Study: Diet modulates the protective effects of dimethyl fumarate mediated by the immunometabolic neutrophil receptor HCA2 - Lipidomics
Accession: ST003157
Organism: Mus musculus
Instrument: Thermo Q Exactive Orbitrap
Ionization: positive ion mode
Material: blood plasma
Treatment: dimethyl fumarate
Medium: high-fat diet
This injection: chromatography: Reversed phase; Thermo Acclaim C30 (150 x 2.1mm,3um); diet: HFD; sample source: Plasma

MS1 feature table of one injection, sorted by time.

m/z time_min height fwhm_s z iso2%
684.162 3.67 2.2e5 13 - -
738.488 3.71 4.3e6 13 2 -
716.476 3.71 2.3e6 13 2 -
530.355 3.71 2.2e6 13 1 -
676.231 3.71 1.7e6 17 1 -
694.463 3.71 1.3e6 13 2 -
729.976 3.71 6.5e5 20 - -
672.449 3.71 6.3e5 11 2 -
556.394 3.71 6.0e5 10 - -
1062.621 3.71 4.8e5 19 - -
657.199 3.71 3.7e5 14 - -
1051.720 3.71 2.4e5 11 - -
411.169 3.71 2.0e5 11 - -
536.368 3.76 7.9e6 14 1 -
601.332 3.76 1.1e6 14 - -
558.350 3.76 1.0e6 10 - -
583.321 3.76 9.9e5 10 - -
870.887 3.76 4.5e5 11 3 -
914.912 3.76 4.3e5 22 3 -
256.298 3.76 4.1e5 22 - -
554.173 3.80 5.3e6 8 1 34
371.099 3.80 4.8e6 8 1 15
355.068 3.80 2.1e6 8 - -
885.566 3.80 6.8e5 22 3 -
826.862 3.80 4.2e5 16 - -
856.879 3.80 2.3e5 11 - -
428.371 3.83 3.9e6 10 1 -
1161.517 3.83 1.6e6 8 1 -
574.384 3.83 1.5e6 19 1 -
1055.694 3.83 1.1e6 16 - -
855.876 3.83 5.9e5 11 3 -
900.573 3.83 4.9e5 14 - -
1139.536 3.85 4.4e6 16 1 31
650.437 3.85 3.9e6 13 1 -
1041.681 3.85 1.9e6 13 1 -
1045.711 3.85 1.6e6 19 - -
1068.701 3.85 1.2e6 13 - -
1127.669 3.85 1.2e6 8 - -
1154.688 3.85 1.1e6 8 - -
534.388 3.85 1.1e6 8 - -
